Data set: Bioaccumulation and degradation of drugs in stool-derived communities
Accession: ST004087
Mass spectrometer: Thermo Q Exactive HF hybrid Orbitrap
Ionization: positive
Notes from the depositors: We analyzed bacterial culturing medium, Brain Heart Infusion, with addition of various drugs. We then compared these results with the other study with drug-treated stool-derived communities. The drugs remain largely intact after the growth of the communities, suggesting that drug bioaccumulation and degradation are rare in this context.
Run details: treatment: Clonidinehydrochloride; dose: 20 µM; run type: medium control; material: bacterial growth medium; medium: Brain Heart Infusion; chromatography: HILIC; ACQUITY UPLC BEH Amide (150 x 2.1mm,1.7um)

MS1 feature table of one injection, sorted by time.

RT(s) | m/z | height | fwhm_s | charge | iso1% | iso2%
23 | 192.138 | 3.3e5 | 5 | - | - | -
24 | 559.165 | 3.6e6 | 2 | 1 | 32 | -
24 | 454.262 | 3.5e6 | 2 | - | - | -
24 | 600.192 | 3.2e6 | 2 | 1 | 31 | 28
24 | 381.298 | 2.8e6 | 1 | - | - | -
24 | 500.267 | 2.5e6 | 2 | - | - | -
24 | 248.148 | 2.0e6 | 2 | - | - | -
24 | 130.050 | 2.0e6 | 2 | - | - | -
24 | 179.154 | 1.9e6 | 2 | - | - | -
24 | 213.139 | 1.8e6 | 2 | - | - | -
24 | 353.266 | 1.1e6 | 2 | - | - | -
24 | 175.119 | 9.7e5 | 4 | - | - | -
24 | 380.337 | 9.3e5 | 2 | - | - | -
24 | 147.113 | 8.1e5 | 6 | - | - | -
24 | 424.363 | 7.5e5 | 2 | - | - | -
24 | 429.214 | 7.2e5 | 2 | - | - | -
24 | 165.139 | 7.0e5 | 3 | - | - | -
24 | 64.016 | 7.0e5 | 3 | - | - | -
24 | 239.128 | 4.2e5 | 3 | - | - | -
24 | 180.022 | 3.4e5 | 7 | - | - | -
24 | 338.186 | 3.3e5 | 2 | - | - | -
24 | 211.087 | 4.3e6 | 2 | 1 | 14 | -
24 | 331.284 | 4.2e6 | 2 | - | - | -
24 | 531.134 | 4.0e6 | 2 | 1 | 25 | 16
24 | 572.161 | 3.9e6 | 2 | 1 | 31 | 24
24 | 234.132 | 2.8e6 | 2 | 2 | 22 | -
24 | 172.956 | 2.8e6 | 2 | - | - | -
24 | 426.230 | 2.4e6 | 2 | - | - | -
24 | 472.236 | 2.3e6 | 2 | - | - | -
24 | 359.316 | 2.0e6 | 2 | - | - | -
24 | 369.246 | 1.8e6 | 2 | - | - | -
24 | 250.165 | 1.6e6 | 2 | - | - | -
24 | 135.092 | 1.2e6 | 3 | - | - | -
24 | 313.274 | 9.6e5 | 2 | - | - | -
24 | 217.107 | 9.5e5 | 2 | - | - | -
24 | 188.001 | 9.2e5 | 2 | - | - | -
24 | 178.123 | 8.6e5 | 2 | - | - | -
24 | 391.292 | 8.4e5 | 2 | - | - | -
24 | 151.123 | 7.7e5 | 2 | - | - | -
24 | 174.953 | 7.4e5 | 2 | - | - | -
24 | 376.342 | 7.0e5 | 2 | - | - | -
24 | 199.975 | 6.1e5 | 2 | - | - | -
24 | 474.237 | 5.9e5 | 2 | - | - | -
24 | 213.983 | 5.2e5 | 1 | - | - | -
24 | 318.191 | 5.2e5 | 3 | - | - | -
24 | 290.186 | 3.5e5 | 2 | - | - | -
25 | 222.185 | 3.5e6 | 3 | 1 | 17 | -
25 | 355.284 | 3.3e6 | 2 | - | - | -
25 | 373.295 | 2.7e6 | 2 | - | - | -
25 | 395.277 | 2.1e6 | 2 | - | - | -
25 | 348.311 | 1.4e6 | 2 | - | - | -
25 | 224.113 | 9.7e5 | 2 | - | - | -
25 | 570.165 | 5.3e5 | 2 | - | - | -
25 | 87.056 | 5.1e5 | 2 | - | - | -
25 | 529.139 | 5.0e5 | 2 | - | - | -
25 | 327.253 | 4.6e6 | 2 | - | - | -
25 | 437.194 | 3.4e6 | 2 | - | - | -
25 | 311.185 | 2.9e6 | 2 | - | - | -
25 | 345.264 | 2.7e6 | 2 | - | - | -
25 | 119.086 | 2.5e6 | 2 | - | - | -
25 | 401.240 | 1.8e6 | 2 | - | - | -
25 | 229.134 | 1.3e6 | 2 | - | - | -
25 | 164.107 | 9.7e5 | 3 | - | - | -
25 | 150.091 | 8.5e5 | 3 | - | - | -
25 | 91.055 | 6.7e5 | 2 | - | - | -
25 | 262.074 | 6.4e5 | 2 | - | - | -
25 | 135.081 | 5.3e5 | 3 | - | - | -
25 | 186.149 | 4.0e5 | 3 | - | - | -
25 | 380.228 | 3.5e5 | 2 | - | - | -
25 | 231.093 | 3.1e6 | 1 | - | - | -
25 | 138.091 | 2.9e6 | 2 | - | - | -
25 | 151.075 | 2.9e6 | 1 | - | - | -
25 | 133.065 | 1.7e6 | 1 | - | - | -
25 | 146.060 | 1.6e6 | 1 | - | - | -
25 | 218.118 | 1.4e6 | 2 | - | - | -
25 | 251.185 | 1.4e6 | 1 | - | - | -
25 | 97.065 | 1.3e6 | 2 | - | - | -
25 | 267.170 | 1.0e6 | 2 | - | - | -
25 | 194.118 | 1.0e6 | 3 | - | - | -
25 | 209.165 | 1.0e6 | 1 | - | - | -
25 | 183.102 | 9.8e5 | 2 | - | - | -
25 | 236.128 | 9.2e5 | 3 | - | - | -
25 | 315.191 | 8.8e5 | 1 | - | - | -
25 | 215.118 | 8.4e5 | 1 | - | - | -
25 | 229.143 | 7.8e5 | 1 | - | - | -
25 | 228.196 | 6.7e5 | 2 | - | - | -
25 | 95.086 | 6.6e5 | 4 | - | - | -
25 | 148.076 | 6.4e5 | 2 | - | - | -
25 | 334.186 | 6.3e5 | 3 | - | - | -
25 | 169.086 | 5.7e5 | 2 | - | - | -
25 | 139.075 | 5.6e5 | 1 | - | - | -
25 | 320.207 | 5.3e5 | 2 | - | - | -
25 | 308.197 | 5.1e5 | 1 | - | - | -
25 | 162.091 | 5.0e5 | 2 | - | - | -
25 | 228.007 | 4.9e5 | 8 | - | - | -
25 | 246.170 | 4.8e5 | 2 | - | - | -
25 | 148.060 | 4.8e5 | 10 | - | - | -
25 | 99.044 | 4.3e5 | 3 | - | - | -
25 | 246.113 | 4.0e5 | 2 | - | - | -
25 | 163.087 | 3.9e5 | 5 | - | - | -
25 | 262.155 | 3.6e5 | 3 | - | - | -
26 | 193.170 | 4.3e6 | 1 | - | - | -
26 | 227.175 | 3.9e6 | 1 | - | - | -
26 | 181.133 | 3.5e6 | 2 | - | - | -
26 | 124.087 | 3.5e6 | 13 | - | - | -
26 | 88.112 | 3.5e6 | 11 | - | - | -
26 | 207.186 | 3.0e6 | 1 | - | - | -
26 | 116.144 | 2.9e6 | 2 | - | - | -
26 | 111.020 | 2.8e6 | 6 | - | - | -
26 | 213.160 | 2.8e6 | 2 | - | - | -
26 | 110.522 | 2.4e6 | 2 | - | - | -
26 | 430.201 | 2.2e6 | 2 | - | - | -
26 | 207.113 | 2.0e6 | 2 | - | - | -
26 | 102.055 | 1.8e6 | 2 | - | - | -
26 | 166.098 | 1.8e6 | 2 | - | - | -
26 | 422.348 | 1.8e6 | 1 | - | - | -
26 | 368.127 | 1.8e6 | 2 | - | - | -
26 | 256.159 | 1.7e6 | 1 | - | - | -
26 | 179.154 | 1.7e6 | 1 | - | - | -
26 | 120.045 | 1.7e6 | 5 | - | - | -
26 | 223.988 | 1.7e6 | 13 | - | - | -
26 | 138.055 | 1.6e6 | 7 | - | - | -
26 | 95.061 | 1.6e6 | 2 | - | - | -
26 | 170.117 | 1.6e6 | 2 | - | - | -
26 | 102.092 | 1.5e6 | 2 | - | - | -
26 | 184.133 | 1.5e6 | 1 | - | - | -
26 | 112.018 | 1.5e6 | 6 | - | - | -
26 | 354.111 | 1.4e6 | 2 | - | - | -
26 | 130.159 | 1.4e6 | 2 | - | - | -
26 | 195.149 | 1.4e6 | 1 | - | - | -
26 | 274.274 | 1.3e6 | 2 | - | - | -
26 | 168.102 | 1.3e6 | 7 | - | - | -
26 | 356.254 | 1.3e6 | 2 | - | - | -
26 | 182.118 | 1.3e6 | 3 | - | - | -
26 | 140.071 | 1.3e6 | 2 | - | - | -
26 | 305.218 | 1.3e6 | 1 | - | - | -
26 | 241.170 | 1.3e6 | 1 | - | - | -
26 | 65.006 | 1.3e6 | 2 | - | - | -
26 | 196.097 | 1.3e6 | 7 | - | - | -
26 | 342.181 | 1.2e6 | 2 | - | - | -
26 | 253.155 | 1.2e6 | 2 | - | - | -
26 | 209.128 | 1.2e6 | 9 | - | - | -
26 | 166.123 | 1.1e6 | 2 | - | - | -
26 | 183.149 | 1.1e6 | 2 | - | - | -
26 | 336.202 | 1.1e6 | 1 | - | - | -
26 | 290.160 | 1.1e6 | 1 | - | - | -
26 | 418.233 | 1.1e6 | 1 | - | - | -
26 | 247.144 | 1.1e6 | 2 | - | - | -
26 | 230.118 | 1.1e6 | 2 | - | - | -
26 | 169.977 | 1.1e6 | 7 | - | - | -
26 | 246.862 | 1.0e6 | 2 | - | - | -
26 | 120.081 | 1.0e6 | 12 | - | - | -
26 | 219.113 | 1.0e6 | 2 | - | - | -
26 | 278.160 | 9.7e5 | 1 | - | - | -
26 | 202.144 | 9.7e5 | 2 | - | - | -
26 | 135.102 | 9.6e5 | 1 | - | - | -
26 | 223.144 | 9.6e5 | 2 | - | - | -
26 | 219.174 | 9.6e5 | 1 | - | - | -
26 | 241.097 | 9.5e5 | 2 | - | - | -
26 | 190.086 | 8.9e5 | 2 | - | - | -
26 | 201.102 | 8.9e5 | 2 | - | - | -
26 | 350.100 | 8.4e5 | 2 | - | - | -
26 | 115.076 | 8.4e5 | 2 | - | - | -
26 | 186.113 | 8.4e5 | 3 | - | - | -
26 | 208.097 | 8.3e5 | 3 | - | - | -
26 | 224.128 | 8.1e5 | 2 | - | - | -
26 | 193.097 | 7.8e5 | 2 | - | - | -
26 | 182.993 | 7.7e5 | 7 | - | - | -
26 | 173.092 | 7.7e5 | 2 | - | - | -
26 | 116.107 | 7.6e5 | 2 | - | - | -
26 | 242.139 | 7.5e5 | 2 | - | - | -
26 | 384.213 | 7.3e5 | 2 | - | - | -
26 | 311.069 | 7.0e5 | 2 | - | - | -
26 | 340.166 | 7.0e5 | 2 | - | - | -
26 | 141.091 | 7.0e5 | 2 | - | - | -
26 | 221.128 | 6.7e5 | 2 | - | - | -
26 | 191.118 | 6.5e5 | 2 | - | - | -
26 | 248.139 | 6.4e5 | 1 | - | - | -
26 | 160.097 | 6.4e5 | 2 | - | - | -
26 | 262.164 | 6.3e5 | 3 | - | - | -
26 | 301.175 | 6.2e5 | 3 | - | - | -
26 | 101.060 | 6.2e5 | 1 | - | - | -
26 | 196.048 | 6.1e5 | 1 | - | - | -
26 | 235.086 | 5.8e5 | 1 | - | - | -
26 | 237.123 | 5.8e5 | 3 | - | - | -
26 | 235.108 | 5.7e5 | 2 | - | - | -
26 | 183.031 | 5.5e5 | 7 | - | - | -
26 | 163.991 | 5.4e5 | 1 | - | - | -
26 | 236.139 | 5.2e5 | 2 | - | - | -
26 | 253.191 | 5.1e5 | 2 | - | - | -
26 | 283.165 | 5.1e5 | 2 | - | - | -
26 | 109.522 | 5.0e5 | 7 | - | - | -
26 | 271.202 | 4.9e5 | 2 | - | - | -
26 | 206.081 | 4.8e5 | 2 | - | - | -
26 | 128.107 | 4.8e5 | 3 | - | - | -
26 | 194.081 | 4.7e5 | 5 | - | - | -
26 | 152.995 | 4.4e5 | 6 | - | - | -
26 | 205.097 | 4.4e5 | 3 | - | - | -
26 | 172.133 | 4.4e5 | 1 | - | - | -
26 | 137.988 | 3.9e5 | 8 | - | - | -
26 | 187.087 | 3.9e5 | 2 | - | - | -
26 | 154.123 | 3.9e5 | 2 | - | - | -
26 | 320.170 | 3.6e5 | 1 | - | - | -
26 | 398.265 | 3.6e5 | 2 | - | - | -
26 | 110.519 | 3.6e5 | 2 | - | - | -
26 | 92.037 | 3.4e5 | 12 | - | - | -
26 | 304.176 | 3.3e5 | 4 | - | - | -
26 | 204.102 | 3.3e5 | 2 | - | - | -
26 | 200.996 | 4.0e6 | 12 | - | - | -
26 | 231.112 | 3.8e6 | 2 | - | - | -
26 | 210.112 | 3.3e6 | 3 | - | - | -
26 | 86.097 | 3.0e6 | 7 | - | - | -
26 | 326.920 | 2.8e6 | 2 | - | - | -
26 | 224.012 | 2.6e6 | 7 | - | - | -
26 | 393.122 | 2.2e6 | 2 | 1 | 23 | -
26 | 359.819 | 2.1e6 | 2 | - | - | -
26 | 261.160 | 1.9e6 | 2 | - | - | -
26 | 179.118 | 1.9e6 | 2 | - | - | -
26 | 285.893 | 1.8e6 | 2 | - | - | -
26 | 178.086 | 1.7e6 | 2 | - | - | -
26 | 193.134 | 1.6e6 | 2 | - | - | -
26 | 433.819 | 1.5e6 | 2 | - | - | -
26 | 158.081 | 1.5e6 | 9 | - | - | -
26 | 453.307 | 1.4e6 | 2 | - | - | -
26 | 196.133 | 1.4e6 | 3 | - | - | -
26 | 405.824 | 1.2e6 | 2 | - | - | -
26 | 327.918 | 1.1e6 | 2 | - | - | -
26 | 354.238 | 1.1e6 | 2 | - | - | -
26 | 136.076 | 1.1e6 | 3 | - | - | -
26 | 301.212 | 1.0e6 | 2 | - | - | -
26 | 252.171 | 9.9e5 | 2 | - | - | -
26 | 88.076 | 9.5e5 | 5 | - | - | -
26 | 61.281 | 8.5e5 | 2 | - | - | -
26 | 332.911 | 8.1e5 | 3 | - | - | -
26 | 317.207 | 8.1e5 | 2 | - | - | -
26 | 361.085 | 7.9e5 | 2 | - | - | -
26 | 83.061 | 7.8e5 | 2 | - | - | -
26 | 307.900 | 7.6e5 | 2 | - | - | -
26 | 122.060 | 7.6e5 | 3 | - | - | -
26 | 343.058 | 6.5e5 | 3 | - | - | -
26 | 186.091 | 6.1e5 | 2 | - | - | -
26 | 286.892 | 5.9e5 | 2 | - | - | -
26 | 61.282 | 5.7e5 | 2 | - | - | -
26 | 177.102 | 5.7e5 | 5 | - | - | -
26 | 175.087 | 5.6e5 | 2 | - | - | -
26 | 176.071 | 5.3e5 | 2 | - | - | -
26 | 189.102 | 5.0e5 | 3 | - | - | -
26 | 169.134 | 5.0e5 | 2 | - | - | -
26 | 400.845 | 4.9e5 | 3 | - | - | -
26 | 179.082 | 4.6e5 | 2 | - | - | -
26 | 233.128 | 4.3e5 | 3 | - | - | -
26 | 161.071 | 3.7e5 | 3 | - | - | -
27 | 183.113 | 3.1e6 | 7 | 1 | 11 | -
27 | 386.080 | 3.0e6 | 3 | 1 | 21 | -
27 | 532.010 | 1.0e6 | 1 | - | - | -
27 | 427.107 | 8.0e5 | 3 | - | - | -
27 | 146.081 | 7.5e5 | 2 | - | - | -
27 | 169.061 | 6.7e5 | 2 | - | - | -
27 | 170.081 | 6.7e5 | 8 | - | - | -
27 | 120.066 | 6.3e5 | 13 | - | - | -
27 | 107.033 | 6.0e5 | 2 | - | - | -
27 | 218.154 | 4.0e5 | 14 | - | - | -
27 | 355.876 | 3.9e5 | 2 | - | - | -
27 | 240.171 | 3.2e5 | 2 | - | - | -
27 | 107.053 | 8.1e5 | 5 | - | - | -
27 | 311.196 | 7.5e5 | 2 | - | - | -
27 | 127.087 | 6.7e5 | 3 | - | - | -
27 | 160.076 | 6.5e5 | 4 | - | - | -
27 | 126.055 | 5.9e5 | 6 | - | - | -
27 | 91.022 | 5.1e5 | 2 | - | - | -
27 | 215.139 | 4.1e5 | 7 | - | - | -
27 | 119.061 | 4.1e5 | 2 | - | - | -
27 | 187.108 | 3.9e5 | 4 | - | - | -
27 | 130.065 | 3.9e5 | 2 | - | - | -
27 | 267.111 | 3.3e5 | 4 | - | - | -
27 | 329.025 | 4.4e6 | 3 | 1 | 12 | -
27 | 370.052 | 1.9e6 | 3 | 1 | 19 | -
27 | 133.076 | 1.7e6 | 2 | - | - | -
27 | 108.081 | 1.1e6 | 2 | - | - | -
27 | 300.171 | 1.0e6 | 3 | - | - | -
28 | 122.097 | 4.4e6 | 3 | 1 | 7 | -
28 | 188.093 | 3.2e6 | 2 | 1 | 9 | -
28 | 220.144 | 2.5e6 | 3 | 1 | 14 | -
28 | 124.076 | 1.7e6 | 4 | - | - | -
28 | 151.087 | 1.6e6 | 8 | - | - | -
28 | 188.074 | 1.5e6 | 7 | - | - | -
28 | 379.106 | 9.8e5 | 4 | - | - | -
28 | 192.113 | 7.6e5 | 7 | - | - | -
28 | 104.071 | 6.0e5 | 14 | - | - | -
28 | 286.155 | 6.0e5 | 3 | - | - | -
28 | 318.887 | 5.7e5 | 4 | - | - | -
28 | 358.176 | 5.2e5 | 3 | - | - | -
28 | 360.023 | 4.3e5 | 3 | - | - | -
28 | 515.982 | 3.9e5 | 2 | - | - | -
28 | 336.084 | 3.7e5 | 6 | - | - | -
28 | 327.030 | 3.5e5 | 2 | - | - | -
28 | 123.055 | 3.4e5 | 7 | - | - | -
28 | 239.995 | 2.7e6 | 5 | - | - | -
28 | 128.071 | 2.3e6 | 9 | - | - | -
28 | 326.080 | 2.0e6 | 6 | 1 | 18 | -
28 | 385.926 | 2.0e6 | 4 | - | - | -
28 | 130.086 | 1.0e6 | 11 | - | - | -
28 | 201.991 | 9.7e5 | 4 | - | - | -
28 | 140.107 | 8.9e5 | 2 | - | - | -
28 | 268.051 | 5.9e5 | 2 | - | - | -
28 | 427.062 | 5.8e5 | 3 | - | - | -
28 | 240.123 | 4.9e5 | 5 | - | - | -
28 | 150.058 | 4.8e5 | 11 | - | - | -
28 | 119.090 | 4.1e5 | 13 | - | - | -
28 | 147.984 | 4.0e5 | 6 | - | - | -
28 | 74.061 | 3.9e5 | 9 | - | - | -
28 | 410.171 | 3.7e5 | 4 | - | - | -
28 | 160.965 | 3.7e5 | 2 | - | - | -
28 | 182.129 | 3.3e5 | 6 | - | - | -
28 | 219.973 | 3.2e5 | 3 | - | - | -
28 | 233.103 | 1.5e6 | 3 | - | - | -
28 | 61.040 | 1.2e6 | 8 | - | - | -
28 | 64.016 | 4.6e5 | 6 | - | - | -
28 | 147.092 | 3.6e5 | 4 | - | - | -
29 | 281.022 | 3.0e6 | 5 | 1 | 13 | 17
29 | 90.055 | 2.7e6 | 73 | - | - | -
29 | 255.076 | 2.2e6 | 2 | - | - | -
29 | 201.123 | 6.9e5 | 2 | - | - | -
29 | 367.106 | 4.6e5 | 5 | - | - | -
29 | 680.480 | 3.5e5 | 7 | - | - | -
29 | 379.963 | 3.3e5 | 3 | - | - | -
29 | 315.191 | 1.2e6 | 2 | - | - | -
29 | 194.129 | 1.1e6 | 6 | - | - | -
29 | 228.123 | 9.2e5 | 4 | - | - | -
29 | 171.149 | 8.6e5 | 15 | - | - | -
29 | 198.124 | 7.7e5 | 5 | - | - | -
29 | 384.347 | 5.7e5 | 7 | - | - | -
29 | 156.066 | 5.5e5 | 7 | - | - | -
29 | 158.154 | 5.3e5 | 7 | - | - | -
29 | 239.011 | 4.4e5 | 5 | - | - | -
29 | 228.196 | 4.2e5 | 6 | - | - | -
29 | 338.342 | 4.1e5 | 7 | - | - | -
29 | 276.123 | 3.8e5 | 2 | - | - | -
29 | 105.954 | 3.6e5 | 7 | - | - | -
29 | 100.112 | 3.5e5 | 7 | - | - | -
30 | 301.176 | 1.3e6 | 3 | - | - | -
30 | 354.239 | 1.1e6 | 3 | - | - | -
30 | 199.189 | 9.9e5 | 14 | - | - | -
30 | 230.175 | 8.5e5 | 2 | - | - | -
30 | 327.191 | 7.4e5 | 3 | - | - | -
30 | 297.053 | 7.3e5 | 6 | - | - | -
30 | 163.070 | 3.6e5 | 5 | - | - | -
30 | 79.022 | 4.3e6 | 3 | - | - | -
30 | 216.159 | 7.3e5 | 2 | - | - | -
30 | 342.931 | 4.8e5 | 2 | - | - | -
30 | 197.001 | 4.3e6 | 3 | 1 | 6 | 25
30 | 155.974 | 1.4e6 | 3 | - | - | -
30 | 303.043 | 1.0e6 | 3 | - | - | -
30 | 442.983 | 5.5e5 | 3 | - | - | -
30 | 173.985 | 5.4e5 | 2 | - | - | -
30 | 407.946 | 5.0e5 | 3 | - | - | -
30 | 99.014 | 3.6e5 | 2 | - | - | -
31 | 100.076 | 2.5e6 | 7 | - | - | -
31 | 95.033 | 1.1e6 | 3 | - | - | -
31 | 264.159 | 8.6e5 | 2 | - | - | -
31 | 340.223 | 8.4e5 | 3 | - | - | -
31 | 262.107 | 3.4e5 | 4 | - | - | -
31 | 164.071 | 2.8e6 | 7 | - | - | -
31 | 144.102 | 2.1e6 | 5 | 1 | 11 | -
31 | 89.507 | 1.3e6 | 4 | - | - | -
31 | 215.085 | 1.1e6 | 7 | - | - | -
31 | 109.023 | 8.1e5 | 5 | - | - | -
31 | 126.091 | 6.5e5 | 9 | - | - | -
31 | 287.160 | 6.4e5 | 3 | - | - | -
31 | 214.144 | 5.4e5 | 3 | - | - | -
31 | 373.962 | 3.7e5 | 2 | - | - | -
32 | 162.066 | 4.2e6 | 6 | - | - | -
32 | 111.020 | 2.1e6 | 4 | - | - | -
32 | 271.202 | 2.0e6 | 2 | 1 | 11 | -
32 | 121.076 | 1.9e6 | 5 | - | - | -
32 | 166.097 | 1.4e6 | 3 | - | - | -
32 | 326.207 | 6.1e5 | 2 | - | - | -
32 | 97.515 | 5.6e5 | 5 | - | - | -
32 | 214.107 | 5.3e5 | 5 | - | - | -
32 | 289.176 | 3.8e5 | 2 | - | - | -
32 | 257.186 | 3.9e6 | 3 | 1 | 14 | -
32 | 356.254 | 3.6e6 | 2 | 1 | 20 | -
32 | 231.116 | 1.8e6 | 7 | - | - | -
32 | 398.229 | 1.2e6 | 2 | - | - | -
32 | 98.060 | 9.7e5 | 5 | - | - | -
32 | 312.064 | 8.4e5 | 2 | - | - | -
32 | 390.239 | 7.1e5 | 2 | - | - | -
32 | 226.107 | 6.2e5 | 3 | - | - | -
32 | 212.128 | 6.2e5 | 3 | - | - | -
32 | 265.155 | 6.1e5 | 3 | - | - | -
32 | 305.186 | 5.0e5 | 4 | - | - | -
32 | 303.010 | 4.9e5 | 2 | - | - | -
32 | 269.150 | 3.5e5 | 6 | - | - | -
32 | 99.513 | 3.5e5 | 3 | - | - | -
32 | 313.176 | 3.5e5 | 3 | - | - | -
32 | 303.171 | 3.2e5 | 3 | - | - | -
32 | 169.097 | 2.5e6 | 2 | 1 | 9 | -
32 | 188.128 | 2.2e6 | 2 | - | - | -
32 | 285.144 | 1.9e6 | 3 | - | - | -
32 | 236.128 | 1.7e6 | 3 | 1 | 16 | -
